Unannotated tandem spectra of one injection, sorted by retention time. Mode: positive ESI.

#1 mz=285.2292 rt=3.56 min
270.123 100
254.117 36
252.112 41
245.151 81
186.077 38
176.970 35

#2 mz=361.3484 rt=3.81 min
324.168 52
203.140 100
176.970 57

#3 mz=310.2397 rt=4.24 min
218.104 100
176.970 16
158.082 79
148.098 18

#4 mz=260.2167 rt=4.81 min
224.093 26
214.109 100
212.093 15
210.077 19
200.093 16
186.077 19
182.082 32
180.067 15
160.098 34
152.072 16

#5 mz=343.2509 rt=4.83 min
328.128 19
297.146 19
296.137 15
261.118 20
260.114 100
214.109 93
200.093 12
180.067 12
176.970 13

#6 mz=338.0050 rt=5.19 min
336.183 9
306.156 12
194.119 100
160.098 8

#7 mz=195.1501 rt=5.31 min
176.970 100

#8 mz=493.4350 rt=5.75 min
290.125 14
205.091 9
204.088 100
186.077 21
168.067 8

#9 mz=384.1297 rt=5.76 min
290.125 14
239.150 10
205.091 15
204.088 100
186.077 25
168.067 5

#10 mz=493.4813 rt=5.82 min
401.157 3
353.184 18
339.157 5
324.157 3
309.146 4
290.125 12
205.091 10
204.088 100
186.077 27
168.067 13

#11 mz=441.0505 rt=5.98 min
441.054 100
439.210 3
439.174 3
405.163 3
367.152 3
325.141 3
294.172 3
287.133 3
265.120 2
227.177 13

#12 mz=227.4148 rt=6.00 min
210.169 16
209.166 100
176.970 4

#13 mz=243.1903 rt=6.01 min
228.180 13
227.177 100
225.132 8
209.166 16
193.106 6
176.970 5
159.118 8
149.097 19

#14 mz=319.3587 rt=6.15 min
317.173 12
317.151 5
302.145 14
301.141 100
293.151 6
287.125 5
269.115 26
255.099 17
241.120 22
230.155 5

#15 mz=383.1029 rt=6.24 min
381.204 21
381.168 49
381.131 31
367.198 38
365.136 41
363.157 21
351.157 20
351.121 100
349.142 17
290.125 41

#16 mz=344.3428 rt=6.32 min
328.207 16
327.203 100
283.177 7
239.150 9
221.140 14
178.117 3
177.113 32

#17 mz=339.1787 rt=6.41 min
337.178 7
337.141 9
322.142 4
322.130 11
307.131 4
262.109 4
197.101 12
196.098 100
180.075 8
179.071 89

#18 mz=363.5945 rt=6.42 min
361.178 22
347.162 17
347.126 18
337.178 22
332.134 16
331.131 100
249.161 19
196.098 43
182.107 20
180.075 16

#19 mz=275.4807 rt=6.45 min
259.139 12
258.135 100
257.151 7
243.135 8
212.129 4
199.117 6
198.114 53
170.119 5
162.077 3

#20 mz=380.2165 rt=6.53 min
380.220 31
378.230 73
378.204 31
378.193 100
378.168 34
378.157 45
365.136 26
363.157 29
361.142 31
246.187 28

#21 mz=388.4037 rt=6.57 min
381.241 8
372.233 18
371.230 100
327.203 6
310.167 5
283.177 8
265.166 5
221.140 9
178.117 4
177.113 30

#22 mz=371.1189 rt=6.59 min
369.212 19
369.204 29
369.175 17
369.168 64
369.131 18
352.141 23
327.203 19
221.140 75
194.128 64
177.113 100

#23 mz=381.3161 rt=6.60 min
379.189 94
379.152 100
365.136 59
365.125 41
364.141 41
363.157 59
363.120 42
362.126 34
351.121 46
246.187 39

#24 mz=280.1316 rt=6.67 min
278.213 9
278.177 17
278.140 10
248.093 7
248.079 32
247.109 21
221.088 11
220.084 100
206.068 8
188.058 93

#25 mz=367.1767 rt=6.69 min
365.209 16
365.173 74
365.137 28
350.235 17
350.125 13
349.141 25
335.126 17
280.192 15
280.106 100
220.084 71

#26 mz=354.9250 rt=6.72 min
353.209 26
353.173 100
353.136 38
338.198 32
338.125 36
337.141 27
336.219 27
336.146 27
321.110 28
307.131 27

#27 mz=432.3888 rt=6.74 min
416.260 20
415.256 100
371.230 3
327.203 6
309.193 4
265.166 4
221.140 9
177.113 18

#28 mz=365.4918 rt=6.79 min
363.194 60
363.157 100
350.126 47
349.141 52
347.162 35
347.126 32
335.126 55
333.110 40
249.125 46
196.098 46

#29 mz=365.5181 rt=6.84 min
363.201 38
363.193 63
363.157 100
350.126 35
349.142 74
349.130 35
347.162 71
347.126 46
335.126 67
333.110 63

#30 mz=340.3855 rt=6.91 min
323.254 19
322.251 100
227.177 3
209.166 5
170.131 4
161.126 5

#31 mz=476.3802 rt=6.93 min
461.288 3
460.286 25
459.283 100
371.230 4
323.254 8
309.193 3
265.166 5
221.140 6
177.113 13
153.095 6

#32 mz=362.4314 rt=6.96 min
360.219 28
360.183 24
347.162 15
347.126 19
345.147 17
338.198 18
332.134 24
331.131 100
287.141 59
176.093 53

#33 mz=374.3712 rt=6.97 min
372.288 100
372.168 5
364.214 8
363.266 12
287.141 5
259.203 9
213.161 4
186.144 5
185.166 7
162.077 7

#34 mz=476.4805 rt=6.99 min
460.286 23
459.283 100
441.142 11
424.199 17
414.142 11
409.163 22
390.226 13
365.173 12
275.162 16
177.113 14

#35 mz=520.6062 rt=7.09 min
505.315 4
504.312 25
503.309 100
309.193 4
265.166 3
221.140 4
177.113 9

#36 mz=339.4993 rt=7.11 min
337.178 100
337.141 93
324.170 71
322.167 43
322.130 59
321.146 53
308.114 37
307.131 58
235.134 33
203.108 81

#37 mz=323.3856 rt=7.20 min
321.183 12
321.146 20
307.131 8
306.135 7
306.099 7
293.115 10
291.136 17
280.156 8
263.141 10
176.093 100

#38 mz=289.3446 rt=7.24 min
287.141 8
273.154 15
273.125 4
272.151 100
271.167 4
257.151 11
255.114 5
213.133 5
212.129 43
168.103 4

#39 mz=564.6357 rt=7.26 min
549.341 6
548.339 28
547.336 100
291.172 6
290.177 5
290.140 6
289.178 31
212.129 49
188.122 7
177.113 7

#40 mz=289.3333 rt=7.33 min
273.154 9
272.170 15
272.151 63
271.167 100
257.151 14
239.140 8
212.149 9
212.129 31
211.145 67
197.130 31

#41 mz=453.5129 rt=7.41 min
451.210 5
451.174 5
449.845 4
436.339 25
435.336 100
323.254 4
322.251 29
291.136 5
227.175 8
151.116 39

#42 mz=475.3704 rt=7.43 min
473.195 5
455.353 5
454.186 5
453.190 10
441.142 6
436.339 18
435.336 100
425.146 4
322.251 8
176.093 6

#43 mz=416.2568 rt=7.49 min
413.147 12
409.152 13
400.228 19
399.225 100
398.147 15
360.215 12
323.162 14
249.135 15
177.113 23
161.082 17

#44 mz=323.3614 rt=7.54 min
306.135 11
246.114 3
181.106 14
180.103 100

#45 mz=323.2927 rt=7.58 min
321.227 3
321.183 10
321.147 4
306.135 9
291.136 3
246.114 4
181.106 11
180.103 100
163.076 5

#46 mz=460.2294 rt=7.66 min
460.236 16
458.205 16
444.255 21
443.251 100
425.194 17
425.147 19
424.199 16
397.152 20
249.135 19
177.113 18

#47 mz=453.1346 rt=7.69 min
451.246 33
451.210 100
451.174 79
437.158 31
437.147 47
436.163 32
435.167 34
435.131 45
434.147 36
419.136 38

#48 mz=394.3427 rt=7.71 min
392.245 84
392.209 100
392.173 41
378.157 31
377.125 37
376.218 34
363.157 31
361.142 30
197.093 30
180.103 29

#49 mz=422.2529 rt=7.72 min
422.256 24
420.240 100
420.204 22
420.168 12
406.152 15
405.168 14
393.168 14
391.152 15
389.126 10
176.093 22

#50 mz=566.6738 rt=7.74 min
426.179 56
414.215 25
411.131 37
410.184 35
409.163 34
409.115 34
399.131 30
283.216 30
262.120 100
188.812 69

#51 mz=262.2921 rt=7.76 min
235.128 6
234.125 54
221.076 10
220.073 100
218.102 10
217.098 82
216.114 10
202.062 15
173.108 10
172.134 6

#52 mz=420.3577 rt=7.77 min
418.261 13
418.225 32
418.188 14
405.168 13
391.152 11
264.197 56
263.124 12
255.099 20
234.125 81
217.098 100

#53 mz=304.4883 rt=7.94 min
183.122 11
182.119 100
152.078 5

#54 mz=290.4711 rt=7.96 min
288.198 31
272.187 24
240.161 90
223.134 50
208.135 57
191.108 63
184.134 26
183.122 100
182.119 76

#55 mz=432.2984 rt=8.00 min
425.183 9
423.168 7
415.229 12
414.226 48
395.136 7
304.156 18
287.126 19
270.118 13
269.115 100
241.120 13

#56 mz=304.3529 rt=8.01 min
302.213 5
270.118 8
183.122 8
182.119 100

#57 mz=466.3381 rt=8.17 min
464.267 24
464.230 21
464.194 18
451.162 18
448.211 54
440.194 19
432.189 19
287.126 25
269.115 100
180.103 17

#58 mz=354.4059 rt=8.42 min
322.167 20
295.175 17
294.172 100
290.141 6
262.145 29
235.134 15
230.119 7
203.108 24
177.097 13
175.113 6

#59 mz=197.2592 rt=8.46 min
180.111 13
179.108 100
178.051 5
176.970 4
165.056 3
164.072 6
162.100 4
161.097 37
151.113 4

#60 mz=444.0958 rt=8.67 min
439.163 82
427.163 100
426.179 83
425.183 94
425.147 52
411.131 59
409.152 73
249.135 79
205.108 67
161.082 55

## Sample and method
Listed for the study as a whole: Synechococcus, environmental samples
MS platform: solariX
Preparation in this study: Solid-phase extraction of DOM (PPL), LC-MS/MS in positive mode on a solariX instrument.
This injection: material: marine dissolved organic matter extract; method: positive mode MS2, solariX
Project: DOM Interlab-LCMS 2021- Lab 023
